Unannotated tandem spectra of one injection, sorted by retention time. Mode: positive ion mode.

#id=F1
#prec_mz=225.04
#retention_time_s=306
|m/z|intensity|
|-----|-----|
|208.9567|10000|
|211.0412|1884|
|207.0114|1202|
|197.0149|873|
|139.8578|485|
|179.0701|463|
|181.0599|378|
|169.0929|355|
|147.0506|258|
|164.9624|256|
|193.0684|253|
|194.9897|243|
|124.9800|206|
|189.1050|178|
|183.1467|176|
|121.1166|173|
|161.0673|158|
|105.0764|153|
|81.0130|129|
|126.9630|124|
|109.1393|112|
|137.1495|100|
//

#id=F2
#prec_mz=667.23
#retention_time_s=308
|m/z|intensity|
|-----|-----|
|581.9243|10000|
|603.9070|8389|
|582.9431|5947|
|581.1173|5483|
|648.5347|4951|
|635.5529|4712|
|604.9137|4490|
|630.8829|4099|
|649.3024|3857|
|650.1464|3577|
|631.9120|3064|
|658.4846|2837|
|630.1609|2532|
|569.1964|2083|
|636.4285|2029|
|603.2809|1942|
|623.8853|1831|
|507.1289|1609|
|599.8437|1587|
|574.8521|1484|
|593.9330|1455|
|617.4186|1401|
|519.1246|1376|
|502.3990|1367|
|620.2877|1366|
|611.9321|1345|
|634.6743|1339|
|607.6290|1326|
//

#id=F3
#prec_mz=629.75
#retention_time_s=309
|m/z|intensity|
|-----|-----|
|611.2397|10000|
|544.0344|6514|
|566.8715|3770|
|544.8877|3687|
|612.1567|3301|
|592.0394|3162|
|593.1545|2988|
|593.9979|2937|
|598.2469|2554|
|565.8618|2395|
|610.5314|2346|
|583.2117|1915|
|303.2407|1893|
|527.7903|1836|
|556.7234|1821|
|215.1591|1583|
|562.0291|1544|
|462.8871|1340|
|613.2927|1335|
|531.1411|1321|
|543.0512|1309|
|482.3661|1279|
|569.9677|1208|
|557.6752|1098|
|568.9700|1097|
|514.9838|1069|
|523.3278|1056|
|507.6677|1040|
//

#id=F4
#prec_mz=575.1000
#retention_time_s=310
|m/z|intensity|
|-----|-----|
|489.8897|10000|
|557.3300|6484|
|490.9051|3870|
|512.0741|3083|
|556.4323|3083|
|538.9648|2637|
|511.2014|2607|
|531.0671|2430|
|553.6322|1742|
|484.9973|1632|
|399.0659|1577|
|488.9236|1552|
|473.9669|1534|
|565.3603|1404|
|518.7345|1351|
|517.1614|1289|
|561.5364|1221|
|419.2882|1205|
|485.9928|1168|
|543.4728|1088|
|515.2803|1028|
|514.3220|1020|
|389.3765|994|
|356.3928|973|
|528.4816|960|
|503.9540|952|
|459.0477|935|
|472.1273|897|
//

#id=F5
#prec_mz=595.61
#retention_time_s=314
|m/z|intensity|
|-----|-----|
|510.8227|10000|
|509.7959|9385|
|531.8521|8267|
|577.3702|5981|
|532.9958|5322|
|578.1475|5034|
|559.0075|4739|
|199.1682|4062|
|496.9679|4014|
|549.2847|3752|
|551.3337|3301|
|563.2784|3262|
|466.0014|3142|
|507.1695|2786|
|431.2449|2649|
|547.2783|2632|
|585.8138|2627|
|535.0663|2452|
|557.0383|2428|
|449.3235|2358|
|357.1077|2314|
|550.1678|2299|
|537.2958|2271|
|463.3343|2236|
|505.2395|2152|
|576.0157|1967|
|564.2332|1954|
|564.8507|1899|
//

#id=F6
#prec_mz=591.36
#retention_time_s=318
|m/z|intensity|
|-----|-----|
|506.9603|10000|
|527.8143|9351|
|573.5366|6147|
|555.0206|5762|
|547.0315|4666|
|506.0946|4480|
|493.1571|4253|
|572.8213|3494|
|309.2141|3418|
|455.2704|2961|
|545.5865|2913|
|553.0407|2576|
|528.7334|2377|
|505.4810|2279|
|500.8967|2257|
|510.1021|2173|
|523.0708|2041|
|574.3156|1930|
|489.8153|1802|
|559.3319|1669|
|530.0239|1558|
|494.9259|1554|
|542.7178|1469|
|415.0636|1307|
|428.8509|1263|
|571.5049|1262|
|575.4707|1196|
|534.1212|1184|
//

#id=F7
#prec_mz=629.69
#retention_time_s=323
|m/z|intensity|
|-----|-----|
|544.9496|10000|
|611.0318|8008|
|543.9274|6982|
|611.9187|5752|
|565.9577|4917|
|592.7517|4319|
|531.4492|3130|
|597.7380|2866|
|566.9857|2671|
|593.7201|2449|
|527.8752|2405|
|598.4352|2183|
|591.0557|1914|
|464.9692|1869|
|571.2146|1608|
|596.9358|1537|
|571.9982|1522|
|586.3476|1500|
|529.1155|1296|
|491.8853|1295|
|540.3461|1281|
|612.8934|1273|
|561.2551|1241|
|582.8248|1235|
|556.0251|1235|
|303.2593|1213|
|501.3961|1168|
|570.3992|1100|
//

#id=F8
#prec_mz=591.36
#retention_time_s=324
|m/z|intensity|
|-----|-----|
|505.9937|10000|
|506.9792|8452|
|555.0574|7617|
|573.1210|7061|
|527.8409|6533|
|528.6141|3630|
|553.3463|3301|
|544.6868|3042|
|546.9364|2649|
|574.1901|2529|
|559.8569|2406|
|558.9562|2314|
|545.8190|2212|
|575.4680|1921|
|504.9451|1759|
|455.2271|1428|
|397.2826|1242|
|518.5493|1212|
|572.0461|1201|
|419.3459|1173|
|539.4973|1165|
|582.2599|1165|
|475.2604|1160|
|486.7514|1154|
|519.5054|1152|
|492.9623|1124|
|571.0004|1027|
|372.9556|1024|
//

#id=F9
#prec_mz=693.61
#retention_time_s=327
|m/z|intensity|
|-----|-----|
|608.9572|10000|
|607.8640|8965|
|676.2810|3694|
|630.8652|3462|
|629.9746|3123|
|635.3810|2939|
|657.6290|2202|
|675.3247|2040|
|634.0460|1830|
|648.0665|1816|
|656.8350|1700|
|661.8934|1633|
|636.3962|1582|
|622.2036|1534|
|543.4984|1462|
|633.0684|1439|
|674.4027|1338|
|592.3687|1304|
|658.2326|1288|
|531.3810|1266|
|584.3412|1207|
|555.6351|1041|
|548.1046|1027|
|626.1415|1019|
|600.0966|1016|
|610.2403|995|
|618.1609|982|
|549.9375|928|
//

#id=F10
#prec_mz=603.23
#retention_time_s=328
|m/z|intensity|
|-----|-----|
|518.9594|10000|
|539.8409|9614|
|585.3751|8257|
|517.8452|6860|
|566.8912|4678|
|571.5167|4597|
|584.2438|3835|
|558.7400|2451|
|516.6256|2283|
|586.2189|2179|
|459.2926|2155|
|536.3492|1959|
|548.5676|1880|
|559.3827|1875|
|567.8846|1846|
|576.9783|1689|
|530.7340|1635|
|563.5359|1599|
|514.0620|1578|
|491.9502|1565|
|572.3302|1555|
|541.1428|1488|
|512.9537|1448|
|521.1177|1434|
|528.8796|1401|
|543.0190|1381|
|484.2872|1365|
|376.0301|1296|
//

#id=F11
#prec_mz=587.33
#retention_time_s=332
|m/z|intensity|
|-----|-----|
|502.9129|10000|
|551.0846|9668|
|501.8130|8706|
|569.4732|8403|
|524.0797|7959|
|568.4722|7808|
|555.3025|6831|
|543.2188|6060|
|570.2309|3630|
|525.1464|3394|
|527.0159|2788|
|515.8595|2727|
|549.0267|2484|
|261.2206|2351|
|481.1412|2219|
|552.1107|2163|
|522.2384|1990|
|578.6901|1968|
|452.7773|1917|
|305.1362|1813|
|537.7124|1720|
|440.8904|1622|
|472.2212|1615|
|542.4645|1566|
|496.3293|1482|
|516.9158|1383|
|571.1267|1313|
|541.7557|1304|
//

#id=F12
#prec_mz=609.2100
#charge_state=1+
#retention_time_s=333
|m/z|intensity|
|-----|-----|
|591.3636|10000|
|524.0412|7192|
|283.2078|5898|
|577.5054|4819|
|545.9321|4365|
|573.0629|3621|
|546.8014|3340|
|590.2373|3250|
|525.0212|2751|
|541.0592|2559|
|600.2684|2341|
|572.2107|2032|
|489.0378|1993|
|552.1957|1924|
|556.6077|1791|
|545.2986|1746|
|519.2664|1727|
|523.1357|1697|
|536.0859|1616|
|560.5419|1555|
|549.5630|1526|
|599.2980|1434|
|592.3068|1389|
|521.3313|1378|
|504.9252|1362|
|429.0670|1343|
|506.3124|1337|
|586.3496|1224|
//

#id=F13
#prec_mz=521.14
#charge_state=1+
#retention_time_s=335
|m/z|intensity|
|-----|-----|
|435.7819|10000|
|503.1563|8047|
|458.0227|6826|
|357.2127|4722|
|502.2396|3259|
|489.4089|2532|
|437.0012|2488|
|283.1751|2406|
|459.0984|2255|
|484.7558|2196|
|504.0600|2128|
|504.9832|2114|
|281.0356|2037|
|476.1431|1952|
|476.9371|1639|
|475.3083|1604|
|471.8470|1451|
|387.2420|1390|
|462.9635|1279|
|448.2115|1262|
|498.6059|1184|
|265.0741|975|
|429.1719|960|
|480.0821|934|
|474.3903|905|
|436.3848|895|
|374.9778|878|
|431.0714|844|
//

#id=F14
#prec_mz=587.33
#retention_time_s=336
|m/z|intensity|
|-----|-----|
|569.5681|10000|
|501.9552|9985|
|502.8776|7603|
|523.8818|5713|
|550.9686|5488|
|543.4592|4539|
|499.2112|4490|
|524.9246|4368|
|568.7009|4045|
|555.6638|3479|
|541.9976|2898|
|349.3110|2732|
|551.6985|2101|
|541.1925|2067|
|542.8351|1945|
|457.0372|1840|
|305.2335|1824|
|567.8838|1818|
|522.2373|1641|
|472.7993|1562|
|557.7170|1533|
|501.2382|1526|
|331.1931|1486|
|460.1277|1399|
|287.0062|1378|
|529.3787|1377|
|530.0016|1289|
|267.2853|1276|
//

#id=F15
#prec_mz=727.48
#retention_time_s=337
|m/z|intensity|
|-----|-----|
|641.8995|10000|
|663.8790|7222|
|642.9714|4041|
|709.8049|3259|
|708.9662|2350|
|667.1941|1509|
|689.0405|1377|
|708.0730|1290|
|581.0996|1268|
|673.2228|1267|
|681.2988|1246|
|563.5245|1226|
|664.7568|1094|
|701.2476|1006|
|683.2139|984|
|694.8286|925|
|668.7001|924|
|607.8021|858|
|626.2097|822|
|697.3135|819|
|655.0385|809|
|660.3119|794|
|645.4562|776|
|691.1439|746|
|523.1072|741|
|706.9341|734|
|695.6665|672|
|718.2996|667|
//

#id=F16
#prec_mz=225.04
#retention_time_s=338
|m/z|intensity|
|-----|-----|
|209.1125|10000|
|211.1000|2134|
|207.0817|1455|
|197.0843|817|
|104.9330|448|
|137.0904|415|
|147.1691|311|
|155.0011|281|
|193.1669|276|
|179.0389|272|
|169.1189|267|
|125.0622|258|
|183.2234|243|
|181.0957|235|
|123.1276|234|
|189.0720|216|
|163.0829|183|
|165.0991|143|
|186.9702|129|
|150.9916|128|
|84.9658|122|
|152.9271|118|
|97.8763|114|
//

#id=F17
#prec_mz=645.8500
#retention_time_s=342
|m/z|intensity|
|-----|-----|
|627.0725|10000|
|560.6617|8799|
|628.1227|8301|
|559.7780|8018|
|582.9653|7988|
|561.4652|6465|
|548.0397|6196|
|581.4601|5083|
|599.4745|5015|
|610.0137|4963|
|614.0615|4946|
|608.9755|4910|
|582.2107|3923|
|600.4125|3293|
|587.0046|2661|
|572.1039|2568|
|547.0207|2522|
|629.3579|2174|
|565.2021|1993|
|601.2183|1964|
|585.9495|1852|
|615.3887|1680|
|555.0534|1665|
|611.5173|1547|
|553.4746|1501|
|555.6738|1444|
|500.2747|1396|
|636.6744|1383|
//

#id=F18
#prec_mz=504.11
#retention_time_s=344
|m/z|intensity|
|-----|-----|
|282.1522|10000|
|281.1134|8091|
|299.8452|3865|
|416.0703|3506|
|418.9479|2610|
|485.5340|2202|
|298.8217|2155|
|441.0594|1895|
|221.0231|1832|
|486.2312|1642|
|415.1454|1448|
|342.0421|1138|
|459.0678|919|
|341.0942|753|
|222.1049|723|
|177.1130|715|
|309.2924|594|
|495.1206|594|
|473.2303|575|
|371.0002|558|
|460.4489|549|
|467.6835|527|
|358.6765|455|
|265.1297|443|
|403.0795|426|
|482.4594|413|
|442.2022|402|
|455.4827|372|
//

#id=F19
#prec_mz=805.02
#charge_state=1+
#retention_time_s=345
|m/z|intensity|
|-----|-----|
|720.0825|10000|
|719.1721|5635|
|741.8010|4021|
|740.9963|2356|
|786.1824|2231|
|768.6978|2159|
|787.0695|2025|
|773.3352|1820|
|767.4158|1714|
|784.9175|1652|
|743.0641|1604|
|703.7384|1294|
|641.0237|1277|
|548.2912|1140|
|634.8965|1126|
|788.3285|1099|
|718.1111|1077|
|761.0802|1060|
|706.9039|1054|
|699.2837|967|
|717.2834|961|
|706.1144|921|
|747.0510|873|
|745.0575|836|
|700.4038|813|
|710.1555|784|
|749.1514|733|
|654.1980|729|
//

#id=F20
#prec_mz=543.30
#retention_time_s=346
|m/z|intensity|
|-----|-----|
|457.8615|10000|
|525.0876|6763|
|499.1342|4160|
|511.3473|3601|
|507.0681|3508|
|480.0608|3406|
|458.9056|3364|
|455.2016|2681|
|481.0336|1625|
|526.0859|1493|
|521.0724|1412|
|367.2303|1186|
|495.1509|1127|
|349.2348|1105|
|425.2348|1091|
|305.2200|1053|
|379.0359|1031|
|496.6029|1021|
|221.1326|973|
|373.7964|934|
|497.5273|928|
|380.0197|904|
|388.1743|886|
|512.1952|881|
|470.8851|868|
|331.1624|847|
|513.2753|798|
|451.2054|748|
//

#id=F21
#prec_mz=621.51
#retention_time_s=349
|m/z|intensity|
|-----|-----|
|495.3993|10000|
|536.9241|8770|
|603.8964|8364|
|535.8331|7764|
|602.8576|7402|
|557.8079|7144|
|585.9741|5391|
|558.9195|4766|
|496.3279|4736|
|365.2272|4514|
|583.0703|4302|
|577.1613|3816|
|584.9546|2993|
|295.2017|2607|
|589.7394|2527|
|540.0354|2517|
|588.9539|2462|
|598.0615|2449|
|382.9563|2317|
|575.6967|1993|
|578.1915|1941|
|542.0761|1769|
|561.2798|1750|
|590.6313|1620|
|565.2343|1500|
|563.9982|1421|
|501.7932|1306|
|366.1044|1300|
//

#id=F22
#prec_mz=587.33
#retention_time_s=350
|m/z|intensity|
|-----|-----|
|501.7931|10000|
|569.2216|7407|
|523.9405|5806|
|502.9193|5205|
|331.0834|4805|
|499.3183|4336|
|551.1157|4114|
|543.1376|3679|
|525.0394|3652|
|555.6930|3318|
|578.7249|2585|
|496.9568|2424|
|305.3101|2207|
|349.3137|2177|
|552.0547|2164|
|528.1389|2085|
|287.1732|2051|
|393.1926|1932|
|568.4516|1921|
|570.1937|1875|
|544.2471|1866|
|446.7953|1827|
|542.1527|1749|
|528.8022|1709|
|577.6543|1709|
|440.9164|1643|
|471.1516|1630|
|513.4287|1626|
//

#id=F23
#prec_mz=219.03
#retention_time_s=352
|m/z|intensity|
|-----|-----|
|203.0994|10000|
|201.1454|4902|
|149.0620|2585|
|173.1599|2395|
|163.0422|2212|
|135.0330|1886|
|176.9980|1686|
|200.1710|1505|
|159.1219|1252|
|191.1513|1237|
|145.1395|790|
|175.0606|757|
|202.2361|669|
|130.8853|566|
|106.9974|540|
|183.2352|505|
|123.0820|479|
|80.9943|420|
|108.9420|404|
|137.1514|378|
|119.1519|353|
|99.0538|270|
|105.9786|258|
|87.9827|251|
|186.8342|239|
|146.9592|212|
|101.9554|205|
|128.9372|170|
//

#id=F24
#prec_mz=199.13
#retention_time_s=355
|m/z|intensity|
|-----|-----|
|72.9463|10000|
|109.0276|8120|
|66.9375|2837|
|181.0272|2646|
|137.0285|2476|
|119.0129|1603|
|154.9739|1382|
|95.0262|1379|
|111.0296|1315|
|171.0248|1306|
|181.9421|781|
|157.1434|762|
|143.0374|755|
|138.9829|645|
|80.9749|631|
|90.9773|615|
|98.8654|603|
|93.0226|500|
|125.0362|486|
|153.0458|473|
|163.1702|450|
|82.9724|447|
|88.8971|424|
|70.9514|417|
|166.9802|407|
|68.9817|281|
|97.0135|253|
|113.1047|225|
//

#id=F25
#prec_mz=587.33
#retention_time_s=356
|m/z|intensity|
|-----|-----|
|501.7384|10000|
|502.8149|8486|
|569.2791|7153|
|550.9700|7139|
|543.0209|5298|
|523.6492|3828|
|569.9808|3691|
|568.6621|3655|
|540.8499|3113|
|305.2195|2966|
|499.2449|2964|
|481.1572|2786|
|504.7728|2766|
|393.0402|2417|
|555.8710|2362|
|529.2260|2292|
|524.9441|2065|
|519.8302|2047|
|524.2666|2042|
|472.1985|1998|
|471.0839|1759|
|487.1922|1700|
|520.7806|1689|
|496.8141|1685|
|441.2319|1655|
|551.9769|1582|
|349.2585|1553|
|548.8872|1449|
//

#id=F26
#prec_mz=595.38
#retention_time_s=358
|m/z|intensity|
|-----|-----|
|577.0104|10000|
|532.0032|9517|
|510.8654|8818|
|509.8320|8774|
|558.7533|6196|
|578.0951|4712|
|576.1395|4211|
|551.3335|3271|
|532.9751|3240|
|550.4437|2659|
|269.3054|2546|
|563.5037|2325|
|357.2509|2295|
|557.8109|2151|
|486.2708|2145|
|562.8134|2001|
|564.1545|1998|
|549.4102|1954|
|538.1081|1873|
|534.9427|1753|
|479.3706|1682|
|415.1798|1655|
|467.2033|1559|
|559.8606|1514|
|514.7084|1483|
|199.1290|1477|
|529.1365|1443|
|476.9828|1442|
//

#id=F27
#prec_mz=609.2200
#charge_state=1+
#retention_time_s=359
|m/z|intensity|
|-----|-----|
|591.0115|10000|
|523.9479|7988|
|546.0202|5469|
|524.8340|5352|
|283.2260|4019|
|573.0943|3521|
|590.0471|3171|
|523.2939|2424|
|545.2846|2382|
|547.0187|2240|
|576.4161|2131|
|592.1763|2080|
|564.1505|1945|
|570.6425|1893|
|559.2568|1580|
|579.3875|1541|
|577.3443|1490|
|572.2189|1466|
|541.3539|1450|
|585.6345|1359|
|551.2099|1311|
|587.7367|1256|
|481.1080|1219|
|461.5634|1168|
|571.5283|1113|
|519.2462|1086|
|518.5521|1046|
|556.9943|1046|
//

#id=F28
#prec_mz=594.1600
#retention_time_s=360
|m/z|intensity|
|-----|-----|
|508.9542|10000|
|531.0010|5825|
|576.0859|4834|
|558.0728|4319|
|548.7580|3894|
|508.1409|3879|
|577.1339|3489|
|575.2255|3240|
|509.9913|2487|
|531.8930|2130|
|547.6107|1956|
|585.6183|1788|
|557.2802|1761|
|536.1840|1705|
|549.9167|1702|
|555.6454|1683|
|530.2687|1643|
|544.6752|1626|
|562.5239|1427|
|503.7897|1416|
|527.5461|1377|
|445.2664|1317|
|497.1926|1265|
|337.0006|1229|
|553.1511|1185|
|371.0778|1160|
|566.7894|1152|
|496.3118|1125|
//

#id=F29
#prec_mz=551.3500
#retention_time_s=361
|m/z|intensity|
|-----|-----|
|295.2423|10000|
|519.3297|8926|
|533.7479|7837|
|465.9224|6611|
|466.8997|4749|
|515.0682|4229|
|463.0546|4111|
|312.7887|4072|
|532.6688|3704|
|487.9785|3601|
|371.1567|2383|
|506.7272|2053|
|541.6793|2015|
|401.0394|1833|
|492.5050|1729|
|543.1903|1646|
|488.9599|1603|
|420.9926|1594|
|508.7458|1556|
|416.9657|1548|
|504.8665|1506|
|505.9616|1453|
|460.4395|1405|
|213.2267|1368|
|528.5927|1368|
|507.3804|1354|
|448.1440|1328|
|479.5318|1305|
//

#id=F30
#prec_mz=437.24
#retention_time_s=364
|m/z|intensity|
|-----|-----|
|419.2501|10000|
|351.8324|8052|
|401.1964|5503|
|418.4413|3206|
|302.9596|2886|
|352.8768|2637|
|428.2031|2031|
|370.0006|1946|
|374.8454|1823|
|366.6937|1510|
|321.1755|1458|
|390.8067|1423|
|293.8383|1384|
|379.1080|1372|
|405.2956|1364|
|390.1357|1284|
|373.7547|1259|
|407.0845|1248|
|325.0572|1247|
|396.3456|1213|
|339.1960|1153|
|429.0786|1144|
|400.4354|1136|
|272.2871|1115|
|415.2907|1073|
|420.2511|1047|
|349.4139|1045|
|337.0131|1021|
//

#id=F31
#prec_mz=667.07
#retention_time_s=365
|m/z|intensity|
|-----|-----|
|581.8913|10000|
|603.1736|7280|
|581.0024|7168|
|649.0930|5889|
|582.9771|5195|
|603.9458|4912|
|630.8243|4399|
|621.7105|3655|
|604.6740|3369|
|623.0287|3123|
|626.2181|2825|
|519.4501|2644|
|648.1395|2620|
|635.5266|2344|
|520.4550|2051|
|629.8232|2043|
|647.4067|1936|
|634.7340|1921|
|632.1494|1898|
|592.3031|1846|
|569.2203|1805|
|628.5560|1644|
|598.9182|1602|
|650.0421|1580|
|532.8631|1451|
|577.0189|1416|
|617.5699|1396|
|580.1659|1390|
//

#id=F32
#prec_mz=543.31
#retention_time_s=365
|m/z|intensity|
|-----|-----|
|457.9291|10000|
|525.1282|7993|
|479.9203|7310|
|458.9451|6367|
|507.1804|6074|
|499.0944|4583|
|525.9297|3464|
|455.2096|3169|
|261.1486|3167|
|480.9995|3101|
|425.2674|2871|
|523.5884|2183|
|287.1616|2159|
|305.1207|1855|
|239.2317|1814|
|349.0505|1801|
|534.9492|1796|
|374.7145|1655|
|393.2610|1655|
|375.3286|1627|
|439.2330|1525|
|442.3141|1508|
|518.8945|1504|
|497.5905|1481|
|500.0150|1281|
|508.4527|1273|
|496.5369|1257|
|400.1153|1123|
//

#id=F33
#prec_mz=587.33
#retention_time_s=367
|m/z|intensity|
|-----|-----|
|501.9729|10000|
|523.9392|8657|
|569.3943|8657|
|502.8648|6035|
|568.5263|5283|
|543.2998|4949|
|551.1409|4482|
|499.2149|4287|
|331.2032|3872|
|555.0941|3669|
|548.9487|3225|
|529.1415|2864|
|305.2056|2507|
|541.3274|2355|
|567.8535|2323|
|473.0453|2233|
|524.8188|2189|
|556.0176|2159|
|527.2045|2000|
|349.0825|1995|
|550.1794|1992|
|523.1923|1891|
|570.3578|1714|
|557.5609|1494|
|514.3903|1488|
|455.4705|1420|
|544.3705|1420|
|528.0328|1415|
//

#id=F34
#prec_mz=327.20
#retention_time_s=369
|m/z|intensity|
|-----|-----|
|133.0291|10000|
|309.1161|6357|
|215.0491|6323|
|233.0135|5811|
|185.0799|4846|
|229.1490|4031|
|199.1004|3965|
|213.0255|3884|
|239.1224|3611|
|285.2288|3518|
|250.9635|3357|
|221.0952|3054|
|227.0595|2786|
|177.1086|2544|
|271.0878|2469|
|283.2343|2458|
|299.1888|2085|
|153.0754|1499|
|228.0735|1410|
|241.9409|1392|
|241.1107|1365|
|290.8241|1183|
|175.0309|1169|
|223.0962|1144|
|209.1999|1111|
|267.0391|955|
|171.0374|947|
|310.1436|933|
//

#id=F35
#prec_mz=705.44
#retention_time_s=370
|m/z|intensity|
|-----|-----|
|619.9250|10000|
|686.9508|5059|
|621.0314|4473|
|668.9587|3689|
|642.1395|3354|
|357.2120|2971|
|563.5721|2170|
|607.2794|1924|
|645.0522|1804|
|673.6013|1771|
|643.8014|1626|
|660.5835|1580|
|547.4008|1566|
|497.8229|1562|
|378.8300|1406|
|659.3252|1403|
|666.7905|1306|
|683.4211|1273|
|634.3136|1261|
|687.8195|1201|
|638.1051|1176|
|696.7340|1126|
|371.2565|1067|
|562.9325|1066|
|541.1039|989|
|641.3943|964|
|633.4890|943|
|461.1808|942|
//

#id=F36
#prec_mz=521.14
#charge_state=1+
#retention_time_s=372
|m/z|intensity|
|-----|-----|
|435.8244|10000|
|502.8419|8662|
|503.6104|4827|
|458.0201|3992|
|505.0715|3516|
|357.0978|2976|
|485.1039|2747|
|489.2344|2671|
|436.7967|2109|
|476.0396|1924|
|283.3029|1780|
|490.4257|1755|
|459.0796|1620|
|504.4611|1562|
|282.1376|1398|
|499.6934|1368|
|477.0031|1353|
|474.8698|1267|
|501.5397|1202|
|452.5493|1107|
|493.1342|1074|
|387.1873|998|
|281.2044|994|
|447.3513|977|
|431.1030|936|
|372.2508|918|
|422.8663|864|
|433.3207|811|
//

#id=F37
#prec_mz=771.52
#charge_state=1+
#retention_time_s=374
|m/z|intensity|
|-----|-----|
|685.8613|10000|
|686.9441|8237|
|707.9067|5317|
|753.2260|4338|
|712.7898|2568|
|704.4739|2406|
|734.5044|2260|
|733.1902|2003|
|725.4044|1671|
|727.1864|1670|
|540.1476|1431|
|708.7886|1384|
|711.0299|1271|
|532.5739|1234|
|659.3688|1155|
|735.2391|1058|
|672.9863|1039|
|713.6936|955|
|639.0453|947|
|583.0748|914|
|741.0880|889|
|754.3291|885|
|706.5059|871|
|735.9027|849|
|607.1778|820|
|371.1753|816|
|679.3519|798|
|559.2350|782|
//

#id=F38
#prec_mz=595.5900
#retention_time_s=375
|m/z|intensity|
|-----|-----|
|511.0480|10000|
|509.7166|9917|
|532.8987|7930|
|558.8645|7910|
|578.0558|6699|
|563.6045|6035|
|550.5038|5854|
|532.0041|5811|
|199.1626|5806|
|449.3492|5444|
|577.3938|4919|
|576.2424|4648|
|357.0054|4048|
|463.2873|3928|
|269.3215|3425|
|494.4871|2903|
|559.7965|2869|
|536.5146|2842|
|557.2653|2610|
|507.1691|2578|
|549.2764|2571|
|573.3142|2556|
|551.9657|2498|
|531.3078|2401|
|430.8679|2383|
|564.5720|2119|
|372.9859|1964|
|568.0103|1913|
//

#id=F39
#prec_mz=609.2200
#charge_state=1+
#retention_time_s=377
|m/z|intensity|
|-----|-----|
|591.2730|10000|
|283.3315|6064|
|572.9931|4648|
|524.9569|3486|
|523.9567|2583|
|578.3552|2178|
|545.9960|2164|
|523.2186|2018|
|577.0161|1998|
|547.0428|1952|
|586.1724|1693|
|590.4690|1581|
|324.3687|1567|
|551.8894|1267|
|490.9914|1240|
|589.7719|1207|
|562.7013|1197|
|503.3090|1046|
|572.1447|1012|
|565.1331|1005|
|548.0449|996|
|529.5978|978|
|592.6874|971|
|519.1852|966|
|585.3510|949|
|550.9219|934|
|463.2925|901|
|477.1306|893|
//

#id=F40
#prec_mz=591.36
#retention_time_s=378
|m/z|intensity|
|-----|-----|
|505.8794|10000|
|507.0956|8662|
|527.9597|7734|
|573.1714|7109|
|547.2446|5737|
|572.2328|5371|
|309.3247|2722|
|524.6671|2668|
|529.0798|2629|
|558.9677|2620|
|353.1376|2325|
|545.7734|2233|
|490.1125|2019|
|536.6667|1941|
|455.4023|1851|
|555.0137|1746|
|550.4576|1716|
|371.3184|1674|
|574.1057|1643|
|492.8043|1541|
|494.1933|1469|
|554.2540|1466|
|559.8815|1453|
|176.9584|1373|
|516.8700|1368|
|515.2651|1232|
|459.0293|1213|
|531.1235|1198|
//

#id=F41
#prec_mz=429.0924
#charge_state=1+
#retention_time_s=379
|m/z|intensity|
|-----|-----|
|341.9910|10000|
|340.9977|5938|
|358.9276|2686|
|359.7946|2469|
|412.2728|536|
|344.9981|395|
|358.1497|351|
|367.0530|314|
|411.2198|274|
|420.3326|225|
|371.2311|223|
|344.2524|222|
|372.2367|199|
|386.1219|185|
|311.2192|172|
|354.0233|147|
|333.7289|140|
|385.3231|137|
|393.3571|114|
//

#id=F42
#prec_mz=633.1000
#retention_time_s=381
|m/z|intensity|
|-----|-----|
|596.8356|10000|
|615.1089|9575|
|547.9279|8799|
|614.1840|7378|
|570.0289|5576|
|616.2905|4395|
|546.9420|4138|
|548.9346|3049|
|569.1942|2883|
|503.2563|2688|
|570.8549|2629|
|535.1503|2625|
|598.0191|2214|
|491.1470|2010|
|601.5360|2006|
|564.2308|1904|
|595.3273|1775|
|532.1082|1738|
|600.5673|1722|
|587.8882|1688|
|587.0963|1669|
|576.0972|1559|
|480.8261|1449|
|487.3409|1436|
|533.1094|1418|
|589.7086|1415|
|610.0944|1412|
|456.8213|1355|
//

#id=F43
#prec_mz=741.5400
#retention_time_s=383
|m/z|intensity|
|-----|-----|
|283.3555|10000|
|656.8468|9360|
|655.8536|8154|
|677.9224|7637|
|723.9557|4998|
|678.8304|4575|
|723.1360|4529|
|704.8636|4023|
|695.4297|4011|
|563.3513|3462|
|674.1665|3462|
|643.2892|3103|
|636.1633|2793|
|710.4318|2666|
|698.4543|2561|
|703.1943|2493|
|652.2809|2480|
|637.0927|2299|
|683.3320|2097|
|709.3396|2079|
|706.1702|2064|
|571.0105|2054|
|457.0895|2032|
|696.5297|1991|
|701.6256|1989|
|680.7186|1980|
|684.2206|1892|
|400.1619|1716|
//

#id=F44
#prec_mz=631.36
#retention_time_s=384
|m/z|intensity|
|-----|-----|
|545.8596|10000|
|546.9128|8345|
|612.5348|7329|
|613.2642|6895|
|567.7596|4797|
|568.9821|4705|
|595.0629|3647|
|614.0138|3372|
|437.1086|3162|
|305.2072|3154|
|587.1196|2925|
|572.9890|2632|
|621.2111|2272|
|331.1848|2200|
|533.1903|2122|
|599.2476|2040|
|585.9005|1980|
|570.4291|1978|
|483.1853|1958|
|540.0095|1888|
|540.9232|1747|
|594.2732|1729|
|592.8376|1714|
|542.2216|1619|
|564.9927|1511|
|543.2770|1440|
|559.0780|1437|
|600.3956|1342|
//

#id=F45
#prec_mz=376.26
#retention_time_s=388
|m/z|intensity|
|-----|-----|
|302.1745|10000|
|293.3129|8945|
|358.1687|3984|
|209.1076|3127|
|359.0815|841|
|367.1217|692|
|360.1965|592|
|247.1479|479|
|339.9727|475|
|354.1093|389|
|313.3088|373|
|219.0946|367|
|275.2847|352|
|331.1298|293|
|332.1713|280|
|210.1580|272|
|291.0100|270|
|322.1959|246|
|317.1608|162|
|200.0796|159|
|299.1465|149|
|271.7380|149|
|316.0682|146|
|314.0322|146|
|319.2819|131|
|272.9964|118|
|301.2516|116|
|183.8937|113|
//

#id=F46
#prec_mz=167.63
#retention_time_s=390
|m/z|intensity|
|-----|-----|
|94.9191|10000|
|122.9800|4868|
|148.9962|3674|
|139.0179|534|
|95.9414|493|
|124.0500|440|
|150.0048|272|
|120.9375|236|
|111.0196|142|
|107.0984|131|
|125.0948|118|
//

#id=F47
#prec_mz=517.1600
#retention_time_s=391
|m/z|intensity|
|-----|-----|
|431.9060|10000|
|499.2029|8564|
|485.0832|5625|
|221.1625|4165|
|480.8193|3501|
|453.7265|3481|
|456.7670|2900|
|355.0110|2839|
|427.2911|2250|
|500.2272|2108|
|295.3428|1927|
|323.0327|1865|
|387.3235|1807|
|459.1763|1730|
|497.9389|1660|
|432.8456|1619|
|371.0549|1516|
|238.8021|1508|
|479.0155|1349|
|349.8095|1294|
|329.0409|1261|
|342.9351|1247|
|502.9773|1230|
|433.6890|1198|
|470.9109|1151|
|412.8704|1147|
|449.4291|1132|
|444.3395|1049|
//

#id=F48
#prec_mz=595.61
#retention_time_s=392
|m/z|intensity|
|-----|-----|
|509.8697|10000|
|532.8729|7729|
|531.8471|6968|
|510.9697|6777|
|563.4001|5347|
|578.2104|5166|
|449.3917|5044|
|577.1174|4680|
|556.8564|2695|
|199.1219|2693|
|401.1313|2456|
|550.3143|2383|
|269.2679|2347|
|551.2783|2122|
|357.0969|2107|
|564.2358|2021|
|463.2324|1768|
|537.0919|1729|
|522.4803|1702|
|565.2429|1664|
|459.0332|1597|
|534.0912|1545|
|535.1274|1525|
|497.6038|1512|
|558.6325|1481|
|559.5975|1434|
|535.9137|1429|
|505.7564|1396|
//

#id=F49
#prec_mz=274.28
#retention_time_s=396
|m/z|intensity|
|-----|-----|
|256.2380|10000|
|88.0238|1044|
|106.0251|1014|
|230.2855|701|
|101.9699|589|
|259.1184|209|
|238.0811|146|
//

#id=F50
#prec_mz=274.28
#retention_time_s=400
|m/z|intensity|
|-----|-----|
|256.2125|10000|
|102.0145|1096|
|106.0256|1017|
|87.9734|714|
|230.2083|496|
|238.0741|195|
|212.1328|183|
|245.9100|133|
|256.9793|114|
|259.1631|111|
|232.1310|103|
//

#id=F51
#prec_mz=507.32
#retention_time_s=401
|m/z|intensity|
|-----|-----|
|489.1743|10000|
|421.8396|9839|
|471.2281|5391|
|444.0700|4585|
|475.3792|4031|
|285.0576|3206|
|343.1614|3169|
|491.1097|3044|
|488.2866|2820|
|476.9755|2708|
|419.1426|2625|
|422.9175|2610|
|497.9773|2605|
|461.5336|2473|
|490.1234|2400|
|387.1635|2335|
|373.1856|2311|
|449.2569|2278|
|417.0936|1835|
|269.2158|1821|
|444.8788|1705|
|436.1258|1692|
|418.1168|1489|
|402.9588|1351|
|446.8240|1194|
|443.2537|1182|
|463.2589|1083|
|344.1605|1068|
//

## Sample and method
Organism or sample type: Glutamicibacter arilaitensis and Penicillium sp.
MS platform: LTQ FT
Preparation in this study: Cultures on cheese curd medium extracted with butanol:acid or methanol; LC-MS/MS on an LTQ FT instrument.
Sample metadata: strain: G. arilaitensis JB182 with Penicillium sp. 12; method: LTQ FT, LC-MS/MS; extract: methanol; medium: cheese curd medium
Project: Interkingdom Microbial Interactions from Bayley Hazen Blue Cheese
